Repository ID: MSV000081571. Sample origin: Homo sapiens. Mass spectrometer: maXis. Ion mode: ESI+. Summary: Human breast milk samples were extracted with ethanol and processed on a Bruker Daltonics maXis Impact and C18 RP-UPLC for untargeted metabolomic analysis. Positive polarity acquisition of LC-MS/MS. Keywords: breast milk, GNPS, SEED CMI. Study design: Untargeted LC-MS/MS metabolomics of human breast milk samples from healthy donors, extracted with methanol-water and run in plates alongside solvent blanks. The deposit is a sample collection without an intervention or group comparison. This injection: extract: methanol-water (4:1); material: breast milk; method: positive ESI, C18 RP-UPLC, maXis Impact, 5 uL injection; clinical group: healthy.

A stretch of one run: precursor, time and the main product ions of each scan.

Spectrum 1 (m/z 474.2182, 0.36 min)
132.1016:100 86.0961:33 163.0626:10 145.0476:9 133.1042:6 127.0384:4 133.0600:3 221.0189:2 91.0381:2

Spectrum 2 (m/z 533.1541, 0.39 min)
362.0965:100 353.0903:44 272.0654:37 191.0378:34 281.0686:29 182.0337:27 263.0604:25 200.0428:23 321.0510:14 344.0870:13 363.0955:11 279.0401:8 261.0314:7 381.0709:6 254.0538:5 332.0860:4 364.0941:4 219.0171:4 242.0549:4 170.0349:4 323.0853:3 302.0804:3

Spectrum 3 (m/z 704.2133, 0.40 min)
365.1050:100 362.0963:31 163.0596:13 366.1081:6 325.1128:6 353.0916:5 145.0489:5 363.1001:3 272.0643:2

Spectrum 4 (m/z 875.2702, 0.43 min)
362.0966:100 533.1553:12 363.1011:7 533.6542:6 353.0928:4 534.1599:2 272.0661:2

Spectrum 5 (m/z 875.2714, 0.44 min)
362.0961:100 533.1538:11 363.0982:7 353.0910:6 533.6524:6 364.0893:2

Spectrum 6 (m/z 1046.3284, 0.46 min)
362.0963:100 533.1541:43 533.6555:14 365.1044:13 363.0981:9 325.1135:7 534.1575:6 343.1230:5 163.0603:5 364.0934:2 366.1133:2

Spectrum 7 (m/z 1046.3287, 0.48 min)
362.0961:100 533.1545:35 533.6544:16 365.1057:15 363.0986:10 534.1569:5 325.1142:4 163.0583:4 343.1239:4 364.0916:2

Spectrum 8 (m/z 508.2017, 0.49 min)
120.0799:100 166.0856:72 121.0856:13 167.0863:6 149.0603:5 131.0498:5 365.1063:5 145.0475:3

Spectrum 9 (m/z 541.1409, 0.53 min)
276.9996:100 397.0380:36 379.0291:33 145.0465:22 295.0085:18 380.0348:14 91.0404:14 279.0079:13 301.0027:13 337.0247:12 370.0953:10 278.0114:10 398.0512:10 280.0553:9 228.9756:9 152.0551:9 349.0177:9 234.9852:9 258.9884:9 199.0258:8 188.9885:8 186.9644:8

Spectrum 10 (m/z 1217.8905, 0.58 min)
362.0963:100 533.1548:76 533.6544:37 365.1058:18 363.0974:15 704.2151:14 534.1580:13 343.1208:9 163.0620:7 360.1503:7 707.2170:6 325.1178:5 366.1490:5 145.0504:4 536.6735:4 705.2072:4 876.2925:4 534.6671:3 709.2095:3 366.1100:3 704.7095:3 702.2489:3

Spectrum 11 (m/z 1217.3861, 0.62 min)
362.0942:100 533.1510:74 533.6573:37 365.1028:21 704.2104:14 343.1222:11 325.1171:10 534.1602:10 360.1500:8 363.1006:8 367.1139:7 534.6602:5 704.7127:5 204.0842:4 876.2869:4 705.2180:3 163.0529:2 535.1476:2 702.2597:2 512.1874:2 387.0849:2 877.3099:2

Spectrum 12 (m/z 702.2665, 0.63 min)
362.0961:100 163.0587:43 353.0922:22 145.0487:18 325.1110:15 365.1042:14 272.0646:11 281.0699:8 363.0991:4 357.2113:4 263.0591:4 343.1223:4 344.0866:4 127.0371:3 364.0962:3 321.0454:2 200.0423:2 164.0648:2 191.0359:2 181.0762:2

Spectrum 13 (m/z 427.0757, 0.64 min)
279.0376:100 261.0286:79 219.0188:24 158.9914:24 177.0101:22 189.0057:18 203.0227:16 201.0084:13 280.0382:12 297.0478:11 98.9777:11 185.0109:11 237.0272:10 255.0396:10 195.0149:9 170.9985:8 288.9829:7 204.9956:6 191.0471:6 182.0333:6 124.9872:6 243.0114:6

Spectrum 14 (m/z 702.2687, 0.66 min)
362.0966:100 163.0596:30 365.1065:19 353.0906:19 325.1122:14 281.0686:10 145.0489:9 272.0649:6 363.1009:6 343.1226:5 357.2144:5 263.0590:5 344.0864:4 191.0354:2 200.0500:2

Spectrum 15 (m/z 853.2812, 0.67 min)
511.1628:100 512.1652:35 204.0833:12 365.1044:9 168.0647:8 366.1426:7 337.0303:6 483.0953:6 397.0439:6 367.1472:5 603.1829:5 264.0840:5 337.0970:4 344.0920:4 565.0525:4 253.0452:4 186.0746:4 480.5780:4 321.0509:4 506.0725:4 163.0522:3 280.0434:3

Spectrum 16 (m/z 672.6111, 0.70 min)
362.0944:100 272.0640:42 353.0913:24 281.0716:21 344.0905:18 263.0555:17 321.0504:17 182.0368:17 365.1003:16 242.0612:9 333.0468:9 418.9984:7 553.1223:7 459.0487:7 483.1230:7 380.9026:6 227.0531:6 288.0883:6 277.0081:6 273.0630:6 362.0381:6 243.0611:6

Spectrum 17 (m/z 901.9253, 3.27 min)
187.1439:100 215.1373:29 540.2685:27 344.1816:21 431.2119:17 310.1758:17 413.2078:16 395.1994:15 901.9208:14 414.2022:13 526.2917:12 439.2196:12 199.0731:12 740.3740:11 142.1212:11 147.1119:10 311.1728:10 188.1431:10 275.1393:10 544.2932:9 692.3754:9 741.3871:9

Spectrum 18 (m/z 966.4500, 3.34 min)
326.1705:100 966.4478:90 310.1725:60 243.1348:56 540.2671:54 231.0989:50 473.2231:47 542.2534:47 740.3864:37 455.2191:29 344.1829:28 655.3254:26 524.2360:26 439.2151:24 203.1014:23 656.3291:23 560.2573:21 308.1607:21 541.2735:21 280.1681:20 413.2095:20 215.1398:17

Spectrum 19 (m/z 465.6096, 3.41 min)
197.1027:100 116.0700:87 444.2364:69 296.1738:57 214.1308:49 169.1331:45 416.2446:39 197.1267:35 129.1020:30 171.1119:29 157.0975:27 268.1263:25 313.1974:24 181.0968:24 328.1635:19 268.1793:18 285.2041:17 185.0915:16 297.1772:16 197.1642:14 445.2339:12 310.2122:12

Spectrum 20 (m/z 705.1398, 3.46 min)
229.1531:100 644.0081:25 183.1523:16 656.3337:13 116.0672:11 626.3698:10 195.0744:10 573.0557:9 217.0805:9 337.6740:8 365.0967:8 626.3320:8 657.3164:8 226.1214:8 382.2536:8 227.0994:7 643.3754:7 129.1055:7 482.7761:7 649.3646:7 230.1570:7 440.9007:7

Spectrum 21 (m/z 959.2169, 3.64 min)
286.1753:100 183.1481:26 211.1429:23 287.1805:10 189.1201:6 385.2377:5 859.4188:4 171.1083:4 887.9062:3 858.4052:3 212.1445:3 386.2440:3 863.6594:3 858.9113:3 858.6704:3 788.1220:3 888.1761:3 830.1360:3 807.3474:2 284.1579:2 686.4046:2 795.6657:2

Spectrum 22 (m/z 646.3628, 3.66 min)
227.1026:100 199.1429:72 171.1483:68 226.1172:65 169.1326:44 340.1882:37 129.1012:36 199.1076:35 261.0916:31 197.1273:31 411.2268:29 198.1244:27 226.1538:25 211.1440:24 575.8225:22 248.1611:22 215.1364:20 452.2160:19 576.3261:17 296.1968:17 233.0908:16 310.2092:15

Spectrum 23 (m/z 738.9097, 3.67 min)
211.1436:100 738.9103:83 244.1664:71 226.1186:62 699.3331:31 584.3124:28 310.2114:27 183.1484:26 340.1833:20 600.2684:17 198.1257:16 227.1020:14 169.1323:14 452.2173:14 227.1243:14 585.3035:13 212.1426:13 129.1023:10 407.2675:10 565.2880:10 584.8180:10 245.1710:9

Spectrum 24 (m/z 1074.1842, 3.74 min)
286.1770:100 287.1780:30 211.1433:17 385.2456:14 940.0926:8 979.4677:8 939.7615:7 941.4457:7 244.0930:7 845.7263:6 812.7094:6 183.1477:6 774.6501:6 846.0698:5 813.7258:5 232.0976:5 875.4146:5 945.6962:5 940.1380:4 696.0585:4 775.0099:4 204.0826:4

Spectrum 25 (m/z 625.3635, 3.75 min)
622.0289:100 623.0312:33 540.0052:11 393.9681:3 475.9945:3 558.0168:3 541.0112:3 477.9873:3 413.9718:2 455.9840:2

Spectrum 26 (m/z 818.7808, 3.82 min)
199.1444:100 226.1180:62 171.1487:55 198.1258:34 169.1321:28 715.0464:22 312.2223:19 752.7357:17 649.6732:16 197.1301:16 136.0765:15 211.1450:15 752.4014:15 227.1044:15 715.3688:14 649.3403:13 565.3016:12 115.0882:12 600.2703:11 200.1444:11 422.2391:10 452.2146:9

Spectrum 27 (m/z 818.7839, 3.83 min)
199.1430:100 226.1176:75 171.1487:64 227.1024:42 169.1322:29 198.1249:23 340.1884:23 312.2278:22 200.1451:20 310.2145:19 649.6656:18 752.7527:17 197.1272:17 283.1273:15 650.0078:13 136.0771:13 714.7100:12 211.1424:12 115.0872:11 752.3931:11 600.2661:11 508.3500:11

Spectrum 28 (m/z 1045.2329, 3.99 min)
372.1497:100 243.1082:93 784.9402:88 426.2355:76 485.2355:74 862.4852:73 598.3188:69 701.8777:64 572.3249:63 644.8405:60 687.3751:57 863.4748:57 169.1323:53 298.1746:49 464.2215:48 205.1184:48 783.4122:46 197.1297:44 230.1102:43 448.2317:43 701.3862:43 280.1668:43

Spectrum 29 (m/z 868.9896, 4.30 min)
227.1741:100 169.1325:64 205.1172:61 862.4721:53 280.1659:53 448.2281:48 365.2073:45 211.1446:45 282.1819:41 519.2695:40 199.1807:38 230.1120:34 691.3538:33 197.1274:33 729.4007:32 814.4565:32 711.3961:32 183.1502:31 356.1931:30 298.1755:30 340.2603:29 572.3281:28

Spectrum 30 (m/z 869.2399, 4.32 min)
280.1655:100 205.1187:75 199.1803:74 227.1729:68 183.1454:54 282.1805:54 230.1144:47 448.2314:43 572.3321:41 711.3962:36 211.1420:34 252.1109:32 365.2030:31 228.1827:27 197.1290:27 729.3942:25 464.2210:25 372.1493:25 110.0723:24 666.3564:23 169.1322:22 334.1885:21

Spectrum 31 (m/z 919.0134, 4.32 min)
313.1878:100 205.1168:60 183.1482:51 280.1627:45 197.1293:39 211.1419:39 426.2624:36 729.4116:36 413.7360:34 136.0750:29 296.1610:27 539.3531:26 200.1031:25 281.1703:24 514.2833:24 230.1130:23 295.1805:23 172.1180:23 448.2290:22 282.1804:22 666.3667:21 730.3983:20

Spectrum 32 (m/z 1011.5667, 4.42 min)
226.1187:100 883.4950:70 410.2430:46 268.1642:43 367.2344:41 770.4150:41 830.4885:39 169.0960:35 776.4717:34 205.0969:34 566.3273:31 454.2473:29 453.2437:29 771.4233:29 480.3147:28 884.5054:27 240.1722:25 572.3251:25 141.1010:25 780.9484:25 183.1500:24 677.4042:23

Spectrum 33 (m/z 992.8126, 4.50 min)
280.1659:100 197.1285:94 169.1329:84 205.1168:67 426.2360:58 729.4006:57 862.4693:53 396.2271:51 183.1473:51 572.3247:47 325.1888:47 252.1135:46 424.2570:46 603.8499:40 721.4625:38 603.3438:37 495.2918:36 659.8892:35 298.1773:33 608.3764:33 509.3130:32 282.1823:32

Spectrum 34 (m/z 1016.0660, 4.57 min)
396.2252:100 169.1328:70 325.1885:68 509.3068:58 205.1177:48 197.1272:47 280.1635:35 143.1170:34 862.4780:32 448.2281:31 282.1798:31 572.3254:29 183.1481:28 622.3911:28 973.5305:27 252.1081:26 729.4065:26 973.7906:25 211.1448:25 365.2093:25 426.2308:24 268.1638:24

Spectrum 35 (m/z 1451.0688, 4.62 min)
305.1868:100 277.1901:71 1437.3066:63 515.3222:49 1437.8096:48 1437.5652:45 1438.0508:43 1437.0601:34 306.1897:29 1438.3114:22 1438.5659:18 552.3108:16 516.3251:14 354.1772:14 862.4832:14 183.1487:14 291.1662:14 252.1048:12 313.2128:12 164.1089:11 293.1847:11 402.2398:11

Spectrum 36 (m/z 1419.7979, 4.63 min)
310.2127:100 183.1466:62 211.1440:61 226.1183:56 213.1613:52 552.3121:49 1414.8068:45 453.2483:43 1419.7885:39 185.1628:39 1415.5656:37 1414.5642:36 354.1767:27 1415.0781:25 197.1282:24 1415.2899:22 423.2984:19 1362.2864:19 227.1302:18 110.0706:18 762.4494:17 1361.7540:17

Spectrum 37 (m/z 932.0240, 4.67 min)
226.1185:100 183.1495:71 211.1437:61 198.1253:33 340.1654:32 282.1766:30 245.1295:30 120.0779:30 326.2052:27 136.0729:24 318.1484:23 129.1055:23 227.1032:22 217.1328:22 233.1296:22 507.2301:22 227.1219:21 640.3594:21 110.0744:20 473.2361:20 924.9929:20 286.1392:20

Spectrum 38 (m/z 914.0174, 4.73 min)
226.1179:100 354.1754:74 183.1494:61 136.0741:44 448.2287:43 453.2472:41 185.1257:38 873.5480:27 211.1421:27 323.1716:26 226.1539:24 298.2110:23 243.1427:23 533.3154:22 115.0849:22 233.1293:21 372.1516:21 227.1208:20 464.2233:20 663.3987:20 228.1364:20 620.3776:20

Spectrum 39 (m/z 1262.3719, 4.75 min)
226.1188:100 268.1635:69 410.2378:69 1072.0607:66 211.1426:63 1071.5573:59 367.2370:59 183.1497:53 465.2144:48 1072.5658:46 566.3292:45 245.1279:42 453.2437:40 437.2156:39 578.2985:37 974.0029:36 169.0970:35 344.1940:35 340.1642:34 217.1315:33 473.2404:33 318.1428:30

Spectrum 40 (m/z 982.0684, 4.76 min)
226.1178:100 183.1480:57 261.1242:49 410.2375:38 211.1430:37 268.1649:37 217.1311:35 578.2927:33 566.3282:32 473.2342:31 115.0858:30 169.0990:30 889.5486:27 872.9192:26 227.1030:26 973.5063:26 411.2466:24 677.4035:24 245.1268:23 318.1434:23 340.1588:22 198.1192:21

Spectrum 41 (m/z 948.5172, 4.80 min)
268.1271:100 286.1429:64 211.1434:51 326.2085:44 381.2153:40 183.1478:37 185.0898:36 371.2269:36 399.2201:33 245.1242:33 382.2204:27 226.1184:24 136.0740:23 508.2314:23 948.5260:22 507.2207:21 217.1327:20 439.2900:20 242.1114:16 197.1305:16 251.1482:14 733.3363:13

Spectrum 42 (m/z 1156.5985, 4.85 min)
226.1187:100 211.1445:57 183.1486:44 244.1646:42 473.2406:39 340.1666:36 245.1273:34 268.1608:32 410.2422:30 584.3066:30 453.2413:28 436.2495:28 198.1211:23 261.1165:23 566.3257:22 411.2449:21 942.4953:21 437.2172:21 169.0981:20 578.3123:19 345.1739:19 227.1257:18

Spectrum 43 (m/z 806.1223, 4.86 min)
226.1184:100 183.1479:57 340.1567:56 211.1424:49 268.1642:45 244.1631:43 227.1229:40 318.1441:37 217.1349:36 410.2329:35 324.2276:34 120.0817:29 136.0748:29 169.0968:27 209.0906:23 245.1270:23 169.1310:22 473.2406:20 198.1237:19 367.2321:18 129.1006:18 341.1653:18

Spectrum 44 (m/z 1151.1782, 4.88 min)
226.1191:100 410.2426:82 340.1625:69 211.1447:63 268.1647:60 473.2390:58 183.1491:57 244.1631:55 566.3286:47 584.3153:46 245.1299:40 683.3669:38 480.3189:38 367.2332:37 942.4968:37 344.1997:31 578.2974:30 318.1440:28 584.8104:28 889.5530:28 579.3198:27 975.5739:25

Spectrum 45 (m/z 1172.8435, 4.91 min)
345.1780:100 226.1187:76 436.2548:40 780.4310:20 198.1212:17 346.1787:17 211.1440:15 555.3207:15 183.1460:15 408.2605:12 781.4385:9 327.1649:8 227.1162:8 323.1678:8 507.2254:7 598.3011:7 339.2035:7 556.3112:6 437.2583:6 452.2839:5 409.2608:5 325.1820:5

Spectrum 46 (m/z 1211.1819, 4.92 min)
226.1172:100 687.8807:58 687.3810:56 511.2873:42 244.1661:33 211.1433:32 323.1743:32 436.2540:31 183.1470:29 624.3644:27 309.1587:24 327.1623:22 1059.6212:21 408.2559:20 1052.5995:17 339.2010:16 533.3408:15 662.3657:15 197.1344:14 324.2220:14 572.8250:13 688.3815:13

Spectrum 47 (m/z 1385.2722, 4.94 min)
345.1756:100 226.1185:52 436.2584:25 1385.2697:20 780.4234:19 555.3170:13 323.1704:13 346.1820:11 183.1475:11 227.1227:10 408.2640:10 552.3156:7 327.1680:7 437.2598:6 893.9824:6 781.4324:6 556.3123:6 598.2998:6 328.1709:6 230.1167:5 438.2364:5 624.3854:5

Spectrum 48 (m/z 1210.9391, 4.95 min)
226.1181:100 436.2512:27 323.1738:25 211.1443:21 183.1457:20 169.1302:18 624.3632:17 511.2830:16 198.1233:15 408.2579:14 470.2459:13 687.3754:13 697.3768:11 327.1689:11 199.1422:10 599.2981:10 1059.6274:10 469.2798:10 312.2266:10 171.1488:9 244.1660:9 345.1871:9

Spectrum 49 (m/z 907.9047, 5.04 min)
226.1180:100 211.1430:43 183.1481:39 198.1227:24 323.1725:19 453.2477:16 354.1781:15 217.1322:15 233.1282:15 268.1657:15 624.3676:15 339.2046:14 410.2371:14 436.2539:13 245.1275:13 136.0744:13 327.1678:13 115.0851:13 120.0804:12 169.1334:12 197.1269:12 261.1216:12

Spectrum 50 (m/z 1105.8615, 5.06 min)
226.1173:100 183.1469:44 436.2549:34 345.1760:28 227.1212:28 211.1483:26 598.3016:23 323.1745:22 354.1788:19 410.2375:17 129.1004:17 341.1835:16 453.2406:15 511.2909:14 507.2240:14 198.1230:14 624.3715:13 555.3104:13 257.1211:13 1059.6187:13 408.2650:12 184.1509:12

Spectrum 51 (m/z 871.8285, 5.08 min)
226.1174:100 183.1486:42 211.1432:41 323.1709:26 354.1779:22 198.1240:19 436.2542:16 226.1487:14 217.1324:13 245.1259:13 624.3666:12 169.1326:12 115.0861:12 598.3069:11 511.2892:11 453.2450:11 197.1272:10 697.3696:10 110.0702:10 533.3136:10 212.1417:9 181.0950:9

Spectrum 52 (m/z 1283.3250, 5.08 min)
226.1184:100 436.2523:48 211.1434:47 183.1473:40 323.1707:31 624.3688:30 511.2859:30 1059.6184:23 640.3810:23 862.4770:22 1143.6426:22 598.2983:21 408.2558:20 470.2433:19 367.2312:18 410.2418:18 1280.3528:18 260.1063:17 453.2411:16 169.1328:16 452.2832:15 440.2486:15

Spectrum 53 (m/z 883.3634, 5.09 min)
226.1179:100 183.1489:41 211.1441:33 323.1709:29 198.1224:22 115.0855:18 436.2584:17 110.0714:15 217.1325:15 341.1785:14 453.2446:14 511.2829:13 624.3682:13 227.1181:13 354.1753:12 598.2973:12 233.1280:12 640.3713:11 309.1570:11 226.1518:11 324.2261:11 697.3682:11

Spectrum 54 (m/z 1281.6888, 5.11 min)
226.1202:100 436.2547:60 183.1484:40 323.1709:36 1279.9791:35 211.1429:34 598.3017:30 198.1234:27 624.3698:27 1280.1582:26 511.2868:26 268.1649:23 327.1664:22 946.5323:21 1143.6514:21 1280.0757:20 697.3759:19 1059.6144:19 640.3755:19 260.1036:19 1279.7151:18 136.0732:18

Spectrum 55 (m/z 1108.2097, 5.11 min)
226.1182:100 211.1445:54 436.2565:40 183.1502:40 624.3709:34 323.1726:33 511.2860:30 598.2964:28 215.1385:26 640.3936:24 946.5366:22 327.1665:22 282.1819:22 470.2354:22 169.1363:20 198.1234:19 354.1822:18 197.1295:17 947.5423:17 339.1991:16 440.2558:16 129.1014:15

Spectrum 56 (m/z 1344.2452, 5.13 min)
438.2331:100 226.1177:39 439.2415:20 511.2924:20 183.1469:17 323.1671:17 422.2372:16 211.1431:16 388.1606:14 381.2112:14 197.1284:13 1293.3842:13 436.2456:12 946.5169:12 408.2592:12 453.2489:11 597.3724:10 286.1432:10 456.7736:10 598.2985:10 624.3682:10 1059.6400:9

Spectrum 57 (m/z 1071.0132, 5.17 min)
226.1187:100 183.1497:60 211.1436:47 436.2551:42 511.2896:27 354.1776:27 598.3055:26 198.1236:24 323.1729:22 697.3691:22 640.3754:21 327.1664:21 862.4815:18 624.3724:18 437.2582:17 507.2203:17 1059.6161:17 470.2432:17 309.1552:17 226.1532:16 753.4437:16 159.0910:13

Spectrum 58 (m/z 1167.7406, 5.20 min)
226.1181:100 211.1434:54 436.2550:42 183.1493:39 1143.6421:33 624.3765:29 470.2394:23 323.1734:23 753.4408:22 453.2444:21 511.2899:19 640.3629:19 1059.6321:19 905.4946:19 354.1774:18 339.2040:17 115.0892:17 862.4761:17 598.3083:16 226.1535:16 327.1697:16 198.1218:14

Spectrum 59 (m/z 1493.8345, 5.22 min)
436.2559:100 226.1186:96 286.1398:82 399.2223:61 268.1302:43 381.2121:43 624.3702:41 323.1692:39 371.2230:37 511.2992:36 437.2629:34 598.3004:34 183.1492:29 1292.7205:29 862.4788:27 400.2274:26 1059.6287:25 1143.6499:25 408.2574:25 1293.3782:24 845.4221:24 470.2432:23

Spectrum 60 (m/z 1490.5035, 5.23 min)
226.1182:100 436.2521:65 381.2133:46 399.2210:42 286.1376:37 211.1424:35 624.3716:31 410.2428:31 598.2978:29 268.1276:26 388.1672:24 625.3708:23 512.2880:23 268.1631:21 721.4222:21 511.3020:21 1059.6174:20 862.4770:20 371.2314:19 440.2446:19 1060.6199:18 327.1667:17
